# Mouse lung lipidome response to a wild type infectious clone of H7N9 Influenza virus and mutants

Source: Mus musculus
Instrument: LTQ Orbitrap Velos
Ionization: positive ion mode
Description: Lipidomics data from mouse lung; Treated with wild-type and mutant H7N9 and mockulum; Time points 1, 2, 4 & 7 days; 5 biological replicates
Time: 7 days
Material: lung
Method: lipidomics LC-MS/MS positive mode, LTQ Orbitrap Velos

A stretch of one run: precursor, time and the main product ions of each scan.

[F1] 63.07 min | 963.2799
946.9668; 11 / 945.8284; 100 / 944.8790; 39 / 933.2074; 24 / 931.9396; 17 / 927.7235; 28 / 919.9528; 11 / 917.5759; 18 / 905.7947; 11 / 904.6060; 41 / 903.6887; 11 / 902.9028; 14 / 899.8442; 29 / 886.1090; 13 / 881.6277; 29 / 879.6570; 21 / 861.8136; 14 / 852.8137; 16 / 809.6294; 19 / 785.6830; 16 / 779.0505; 11 / 773.8892; 12 / 757.3662; 13 / 756.1582; 16 / 753.5457; 12 / 728.2865; 12 / 714.0981; 18 / 712.0837; 38 / 675.8019; 13 / 652.7061; 16 / 621.2441; 10 / 550.2030; 14 / 547.0406; 10 / 535.4438; 10 / 485.3215; 11 / 413.3490; 11

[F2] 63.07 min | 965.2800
948.0200; 55 / 947.1239; 100 / 927.5725; 22 / 922.2035; 19 / 919.8613; 19 / 913.7089; 32 / 906.6520; 38 / 906.0013; 33 / 902.7772; 24 / 898.9553; 20 / 879.6475; 56 / 877.5562; 65 / 860.5410; 55 / 853.9207; 18 / 847.3239; 40 / 837.7531; 19 / 830.5947; 25 / 803.6254; 37 / 772.0026; 39 / 763.6650; 30 / 759.7885; 23 / 756.0786; 67 / 744.1057; 20 / 714.3527; 25 / 713.2878; 24 / 709.4392; 31 / 688.5425; 36 / 607.5043; 16 / 604.5765; 18 / 587.3123; 24 / 577.6523; 56 / 547.4490; 21 / 533.4841; 15 / 409.1876; 27 / 389.3481; 16 / 319.1902; 30

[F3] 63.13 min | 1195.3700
1178.0421; 18 / 1177.0450; 33 / 1132.3798; 87 / 1118.3330; 83 / 1117.3014; 70 / 878.5740; 13 / 578.0120; 17 / 508.0997; 15 / 507.1916; 19 / 506.1582; 25 / 505.0788; 45 / 504.1413; 13 / 449.1364; 14 / 448.1022; 14 / 447.1070; 14 / 433.0161; 55 / 432.1072; 70 / 431.0450; 65 / 430.0968; 35 / 429.0460; 14 / 374.1288; 15 / 373.0446; 17 / 371.1198; 13 / 360.0652; 16 / 359.0555; 25 / 358.0536; 35 / 356.9839; 100 / 356.0546; 37 / 355.0829; 22 / 344.0336; 36 / 342.9065; 27 / 342.0315; 13 / 341.1074; 35 / 283.9604; 14 / 283.1030; 29 / 282.1192; 20

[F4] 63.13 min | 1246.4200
1228.9916; 100 / 1227.9147; 44 / 1213.6740; 51 / 1209.1078; 36 / 1188.1681; 74 / 1186.2286; 23 / 1154.3413; 45 / 1136.0934; 22 / 1131.1587; 61 / 1130.1665; 32 / 1113.7681; 44 / 1064.2411; 50 / 1030.1013; 26 / 1010.2748; 25 / 1004.6674; 45 / 966.3909; 21 / 954.7321; 23 / 941.6310; 16 / 935.3065; 26 / 933.8319; 19 / 930.7415; 33 / 929.1960; 22 / 922.2300; 30 / 920.1384; 55 / 885.1348; 26 / 877.9679; 39 / 855.8894; 54 / 847.0824; 21 / 814.0950; 30 / 772.2151; 36 / 760.5359; 25 / 663.6228; 27 / 656.7188; 30 / 623.1409; 71 / 611.3033; 40 / 475.0249; 22

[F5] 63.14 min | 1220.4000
1202.9098; 75 / 1202.0544; 82 / 1183.8781; 35 / 1177.9802; 37 / 1161.9648; 44 / 1160.7449; 75 / 1157.1945; 87 / 1114.1594; 22 / 1104.2830; 38 / 1087.8711; 31 / 1049.8170; 34 / 1045.7994; 26 / 931.8738; 30 / 919.1637; 100 / 905.5186; 36 / 895.1625; 28 / 889.0697; 35 / 884.7949; 44 / 853.8978; 48 / 835.7997; 35 / 826.6870; 28 / 815.6215; 47 / 813.6926; 50 / 774.6544; 39 / 771.5391; 56 / 671.1082; 49 / 612.4392; 30 / 429.0903; 34 / 355.9557; 38 / 355.1481; 42 / 349.1723; 50 / 342.1142; 22 / 326.9985; 36 / 325.1923; 39 / 281.2238; 32 / 266.9156; 35

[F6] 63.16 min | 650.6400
633.5961; 18 / 632.6295; 100 / 605.4810; 30 / 594.4432; 22 / 593.4080; 7 / 590.3835; 5 / 587.6252; 7 / 563.1424; 8 / 538.3117; 4 / 341.3910; 6

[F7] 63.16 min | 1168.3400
1161.0896; 85 / 981.3859; 71 / 974.6016; 100 / 966.8655; 78 / 847.5607; 93 / 762.5103; 81 / 657.6102; 83 / 461.1597; 83 / 441.9626; 77 / 432.4596; 81 / 331.8697; 76 / 290.7658; 95 / 284.2964; 78 / 162.1642; 77 / 137.8942; 69 / 98.0162; 66 / 93.1050; 63

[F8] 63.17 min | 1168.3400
1133.2539; 53 / 1119.1674; 100

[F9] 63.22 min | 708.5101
663.4526; 16 / 607.3907; 67 / 551.3279; 100 / 495.2658; 65 / 185.0769; 5 / 184.0732; 16

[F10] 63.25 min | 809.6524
752.4988; 4 / 751.5996; 100 / 750.7100; 73 / 669.6512; 24 / 627.6023; 6 / 184.0112; 5

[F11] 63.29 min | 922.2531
533.1567; 6 / 459.1779; 7 / 445.1631; 12 / 429.1744; 12 / 385.0686; 8 / 371.1466; 12 / 355.0684; 10 / 341.0102; 9 / 311.0958; 17 / 237.0644; 100 / 206.9965; 7

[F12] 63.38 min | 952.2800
934.8739; 26 / 933.8339; 29 / 916.8354; 5 / 907.6337; 7 / 906.3105; 7 / 903.9973; 6 / 903.2891; 100 / 902.3933; 28 / 901.0546; 8 / 892.7354; 15 / 877.6378; 6 / 870.6586; 7 / 836.4218; 5 / 833.5422; 6 / 828.7229; 5 / 824.8262; 7 / 812.9122; 6 / 809.8917; 8 / 807.8094; 5 / 779.5947; 6 / 774.0127; 7 / 770.4164; 22 / 756.6952; 6 / 708.6177; 7 / 681.3580; 15 / 624.6195; 5 / 623.7271; 7 / 607.1451; 7 / 588.6326; 6 / 563.2704; 8 / 516.9573; 11 / 431.0815; 9 / 429.2387; 8 / 415.1038; 5 / 322.1425; 15 / 237.1127; 26

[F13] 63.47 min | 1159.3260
1141.8136; 24 / 1140.9025; 39 / 1100.0999; 20 / 1099.1987; 12 / 996.7905; 17 / 949.4664; 17 / 873.9537; 12 / 837.0601; 11 / 835.5226; 17 / 776.6782; 17 / 752.7042; 11 / 552.4165; 15 / 527.5417; 11 / 520.1179; 26 / 519.0992; 26 / 503.1305; 28 / 489.2748; 11 / 475.3188; 11 / 446.1730; 71 / 445.2626; 100 / 430.0656; 56 / 429.1954; 51 / 374.2167; 12 / 372.1282; 68 / 371.0951; 69 / 355.9748; 62 / 355.0518; 92 / 342.0754; 14 / 341.1419; 59 / 326.9927; 11 / 324.9849; 18 / 281.9673; 16 / 281.0518; 16 / 267.9666; 16 / 267.0396; 57 / 250.8705; 13

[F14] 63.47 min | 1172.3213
1157.3608; 43 / 1155.7716; 22 / 1155.1395; 100 / 1138.3605; 62 / 1120.1417; 23 / 1115.3910; 44 / 1114.1820; 18 / 1113.4823; 43 / 1109.8962; 55 / 1095.0416; 51 / 1088.0162; 26 / 1007.2201; 51 / 998.9739; 30 / 944.2278; 33 / 933.7916; 30 / 920.7115; 57 / 864.2709; 19 / 860.9813; 74 / 847.4669; 18 / 837.7321; 68 / 835.7863; 25 / 830.4517; 29 / 816.8191; 20 / 812.9723; 21 / 810.9575; 27 / 776.1970; 19 / 768.0382; 32 / 756.8064; 27 / 712.1406; 29 / 647.5052; 36 / 585.1696; 27 / 567.2341; 37 / 563.2957; 18 / 547.2537; 32 / 505.9767; 23 / 431.0844; 20

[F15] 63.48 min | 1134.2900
521.2721; 17 / 505.1366; 9 / 449.1669; 17 / 448.1870; 28 / 447.0855; 59 / 446.1693; 55 / 445.0782; 40 / 433.1373; 13 / 432.0831; 25 / 431.0777; 42 / 430.1100; 40 / 429.1709; 33 / 375.1775; 15 / 374.0895; 21 / 373.0777; 61 / 372.0797; 48 / 371.2096; 55 / 359.1561; 13 / 358.1385; 21 / 357.0633; 59 / 356.1375; 34 / 355.0844; 100 / 342.9922; 29 / 342.0401; 25 / 341.0308; 40 / 326.9808; 18 / 325.9781; 12 / 324.9830; 17 / 283.0164; 16 / 282.1905; 17 / 281.0792; 37 / 268.9526; 16 / 268.0008; 12 / 267.0264; 26 / 253.0861; 11 / 251.0469; 9

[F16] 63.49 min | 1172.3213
1154.0242; 100 / 1137.2584; 61 / 1136.3796; 47 / 1131.8795; 58 / 1128.6543; 98 / 1127.1149; 93 / 1125.8777; 74 / 1096.2477; 49 / 1083.9695; 42 / 1007.3660; 61 / 1001.0580; 76 / 913.6533; 52 / 888.9069; 50 / 887.7046; 46 / 862.5881; 38 / 860.8125; 40 / 838.6254; 45 / 837.5382; 67 / 828.6942; 71 / 814.1511; 73 / 787.6730; 39 / 778.8425; 64 / 772.9452; 74 / 756.7290; 43 / 753.2709; 59 / 751.8610; 42 / 697.1040; 88 / 666.3467; 45 / 636.8765; 51 / 609.4790; 64 / 595.5157; 51 / 569.4609; 39 / 568.5931; 47 / 466.2429; 66 / 386.0650; 51 / 373.0754; 58

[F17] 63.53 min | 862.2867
803.6359; 27 / 802.6373; 37 / 607.1762; 6 / 533.2195; 5 / 459.0673; 6 / 445.1314; 7 / 429.0302; 4 / 385.0903; 7 / 371.0600; 11 / 355.0133; 9 / 311.0151; 14 / 237.0092; 100 / 206.9991; 9

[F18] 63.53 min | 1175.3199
1157.5159; 100 / 1131.1113; 24 / 1116.0085; 63 / 1114.7780; 82 / 1094.0605; 32 / 1084.0519; 21 / 1077.8180; 20 / 1075.9438; 36 / 1029.7177; 75 / 1007.9563; 32 / 968.1161; 38 / 956.0431; 41 / 923.9629; 23 / 921.6477; 46 / 920.4568; 57 / 869.6033; 49 / 861.8546; 73 / 859.2853; 25 / 852.1943; 27 / 816.9985; 53 / 812.7831; 51 / 773.3788; 43 / 729.7584; 39 / 727.7139; 47 / 715.9360; 47 / 670.0414; 36 / 657.7498; 64 / 579.2517; 26 / 520.3621; 55 / 383.1562; 22 / 373.3753; 34 / 355.0975; 45 / 341.2652; 25 / 282.0164; 32 / 281.0046; 45 / 261.1954; 19

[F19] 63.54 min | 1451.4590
1407.4735; 64 / 1145.6095; 100 / 851.6361; 48 / 715.4741; 31 / 539.6440; 12

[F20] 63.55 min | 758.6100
740.7185; 32 / 699.5052; 10 / 617.5948; 15 / 504.1128; 4 / 503.0796; 37 / 429.0514; 19 / 420.3080; 46 / 395.3494; 17 / 392.2974; 100 / 390.2557; 19 / 369.3718; 5 / 367.3170; 26 / 364.2556; 52 / 355.0538; 5 / 341.0110; 5 / 339.2686; 8 / 280.9972; 32 / 183.9857; 21

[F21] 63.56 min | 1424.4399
1407.6835; 34 / 1406.9913; 100 / 1394.5212; 25 / 1380.3274; 24 / 1378.2961; 25 / 1364.7017; 20 / 1348.5302; 46 / 1211.8684; 14 / 948.0469; 49 / 840.5122; 15 / 839.6791; 37 / 823.4854; 20 / 810.6815; 16 / 810.0378; 17 / 760.7285; 38 / 690.5841; 14 / 677.5132; 38 / 596.6315; 37 / 586.4557; 10 / 354.8730; 14

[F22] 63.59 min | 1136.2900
1136.2950; 100 / 1118.1244; 1 / 1079.5192; 1 / 524.2242; 1 / 523.0289; 1 / 521.3311; 2 / 507.2090; 1 / 505.0771; 1 / 449.2088; 2 / 448.1721; 2 / 446.8217; 4 / 445.1889; 2 / 433.1981; 2 / 432.2603; 2 / 431.1978; 2 / 430.1439; 1 / 429.1891; 1 / 375.1311; 1 / 374.0818; 1 / 373.1046; 4 / 372.1628; 2 / 371.2203; 2 / 359.0392; 1 / 358.0928; 1 / 357.1199; 3 / 356.0717; 1 / 355.1126; 2 / 345.0892; 1 / 343.0805; 1 / 342.0876; 1 / 327.0546; 2 / 283.1372; 1 / 282.0262; 1 / 281.0775; 1 / 269.0938; 1 / 267.0215; 1

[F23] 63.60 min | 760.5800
742.7866; 6 / 619.6501; 100 / 505.1537; 12 / 504.1845; 6 / 503.1245; 5 / 431.0969; 6 / 393.3223; 6 / 283.0611; 5 / 282.0572; 4 / 281.0320; 9 / 184.0490; 85

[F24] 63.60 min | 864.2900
311.0989; 5 / 239.0761; 24 / 238.0799; 24 / 237.0795; 100 / 184.0736; 18

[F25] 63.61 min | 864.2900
846.7493; 7 / 845.7014; 4 / 805.6538; 22 / 804.6106; 29 / 803.6829; 5 / 782.5430; 6 / 723.6316; 9 / 681.6865; 4 / 679.6774; 5 / 535.2056; 4 / 459.0997; 4 / 447.1190; 7 / 445.1929; 4 / 373.0105; 5 / 372.0536; 6 / 371.1421; 10 / 357.1031; 6 / 355.0546; 6 / 313.0504; 7 / 311.0536; 11 / 239.0299; 29 / 237.9966; 28 / 237.0130; 100 / 206.9989; 9 / 183.9990; 6

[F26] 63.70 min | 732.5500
715.6001; 6 / 714.6433; 13 / 591.5612; 24 / 420.2709; 15 / 392.2198; 7 / 369.2764; 8 / 364.2113; 29 / 183.9785; 100

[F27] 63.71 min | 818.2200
799.6959; 7 / 503.1015; 17 / 429.0982; 13 / 355.0632; 100 / 340.9972; 6 / 281.0093; 24 / 266.9926; 8 / 185.9874; 5 / 185.0260; 12 / 184.0248; 49

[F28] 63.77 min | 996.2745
977.9607; 4 / 681.1832; 5 / 607.2744; 7 / 533.2560; 5 / 503.1693; 6 / 459.1902; 5 / 445.1668; 7 / 429.0854; 11 / 385.0574; 7 / 371.1080; 10 / 355.0273; 16 / 340.9807; 6 / 311.0462; 16 / 281.0619; 5 / 266.9539; 5 / 237.0229; 100 / 206.9973; 5

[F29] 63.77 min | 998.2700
311.0989; 4 / 239.0758; 15 / 238.0795; 24 / 237.0791; 100

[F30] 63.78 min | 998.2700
980.8617; 6 / 979.9973; 9 / 836.7578; 17 / 835.8016; 22 / 683.1505; 4 / 609.3163; 5 / 503.1297; 5 / 461.1942; 6 / 460.3032; 4 / 459.1628; 4 / 445.1881; 6 / 429.1439; 5 / 372.1362; 4 / 371.1646; 9 / 357.0950; 5 / 356.1514; 5 / 355.0796; 8 / 341.0137; 8 / 313.0677; 5 / 311.0839; 15 / 281.0362; 8 / 239.0073; 15 / 238.0271; 35 / 237.0383; 100 / 206.9970; 5

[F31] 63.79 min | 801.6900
783.7679; 24 / 660.6682; 14 / 184.8514; 4 / 184.0263; 100

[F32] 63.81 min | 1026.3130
978.2534; 5 / 977.3572; 100 / 976.7306; 15 / 755.2627; 6 / 237.0893; 12

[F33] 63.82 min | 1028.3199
239.0756; 15 / 238.0796; 21 / 237.0791; 100 / 223.0627; 6

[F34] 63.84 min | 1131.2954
1113.5223; 5 / 1058.0020; 5 / 836.9784; 5 / 743.2428; 4 / 667.3433; 5 / 521.3604; 7 / 520.2457; 5 / 519.2629; 5 / 505.1309; 13 / 503.2148; 16 / 447.2085; 37 / 446.1483; 40 / 445.2123; 32 / 431.1941; 39 / 430.1346; 22 / 429.1340; 54 / 373.1385; 37 / 372.1758; 52 / 371.1071; 100 / 357.0789; 35 / 356.1639; 37 / 355.0335; 75 / 343.1050; 19 / 342.1130; 15 / 341.1288; 40 / 327.0208; 8 / 325.1271; 17 / 299.1386; 6 / 283.1112; 5 / 282.2134; 12 / 281.0233; 38 / 269.0540; 11 / 268.0425; 7 / 267.0309; 20 / 252.0048; 7 / 250.9825; 14

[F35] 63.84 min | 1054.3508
1036.9594; 7 / 1036.1530; 10 / 1020.2628; 6 / 1008.2574; 13 / 1005.3983; 4 / 996.7455; 5 / 995.2391; 5 / 983.1259; 9 / 977.3293; 100 / 976.6901; 6 / 974.7896; 7 / 960.9923; 8 / 868.0845; 5 / 866.5609; 4 / 845.0972; 6 / 767.7064; 4 / 756.7423; 4 / 755.3123; 7 / 744.6337; 5 / 727.5416; 5 / 709.5979; 4 / 667.2173; 5 / 606.8666; 8 / 577.1118; 4 / 503.1882; 7 / 415.4299; 6 / 403.3361; 4 / 355.1160; 10 / 251.0900; 5 / 237.1653; 11

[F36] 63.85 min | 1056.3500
1038.6776; 26 / 999.1138; 6 / 996.6617; 7 / 980.2548; 10 / 979.3817; 100 / 971.7834; 7 / 935.9694; 7 / 928.8785; 6 / 874.8873; 7 / 868.4263; 5 / 773.7947; 6 / 727.7676; 6 / 683.5991; 6 / 639.2504; 6 / 602.4716; 6 / 593.4680; 6 / 535.3047; 5 / 473.5561; 4 / 371.3063; 6 / 312.1758; 4 / 238.1302; 7

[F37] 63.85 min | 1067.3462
1050.1465; 38 / 1048.9945; 24 / 1036.3966; 15 / 1031.7274; 13 / 1024.6665; 21 / 1012.4324; 15 / 1011.5978; 100 / 1009.4246; 15 / 1007.6989; 13 / 1007.0024; 22 / 984.3820; 16 / 982.9521; 20 / 955.5768; 14 / 948.9027; 13 / 925.4269; 13 / 924.0397; 18 / 893.4163; 15 / 863.7037; 14 / 836.7860; 17 / 835.8182; 18 / 771.8672; 40 / 758.7467; 13 / 757.7474; 23 / 742.4330; 16 / 699.2103; 15 / 688.5779; 14 / 684.9359; 15 / 665.5623; 16 / 635.4738; 23 / 611.0933; 22 / 593.5330; 16 / 580.1461; 16 / 471.2358; 13 / 460.3446; 27 / 429.1879; 16 / 343.1752; 19

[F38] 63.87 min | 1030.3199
313.0953; 5 / 311.0944; 6 / 240.0767; 8 / 239.0757; 50 / 238.0798; 39 / 237.0791; 100 / 223.0676; 4

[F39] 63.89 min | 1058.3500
1041.4052; 23 / 1000.2966; 16 / 999.3213; 17 / 996.1654; 12 / 981.0955; 100 / 980.2943; 17 / 977.9916; 12 / 942.0032; 18 / 897.0671; 12 / 884.8608; 15 / 862.6528; 30 / 855.8279; 15 / 835.8081; 8 / 810.7445; 18 / 806.5553; 8 / 803.7231; 13 / 774.4753; 8 / 769.7222; 5 / 757.5875; 30 / 749.7950; 14 / 676.7122; 12 / 650.6084; 28 / 637.4760; 8 / 601.3961; 8 / 535.2170; 17 / 520.2885; 10 / 504.1337; 13 / 460.3191; 4 / 431.2383; 15 / 387.3744; 5 / 383.3466; 12 / 358.1484; 8 / 357.0952; 35 / 355.0861; 9 / 239.1911; 20 / 237.0974; 13

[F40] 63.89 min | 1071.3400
1053.2928; 24 / 1027.1974; 29 / 1024.9845; 16 / 1013.9139; 18 / 994.4308; 12 / 969.7052; 13 / 900.7943; 15 / 870.7124; 13 / 856.5400; 18 / 843.6198; 14 / 842.1798; 27 / 788.6598; 17 / 764.8770; 15 / 593.9164; 17 / 520.2673; 71 / 504.1759; 17 / 503.1204; 26 / 488.4267; 13 / 461.4767; 13 / 446.1744; 65 / 445.2346; 93 / 430.2102; 56 / 429.2692; 100 / 416.1939; 19 / 391.4232; 13 / 372.1612; 62 / 371.1509; 89 / 356.1770; 72 / 355.1122; 82 / 341.2708; 52 / 328.0542; 25 / 325.0511; 17 / 297.1351; 13 / 281.1225; 55 / 267.1795; 32 / 251.0110; 27
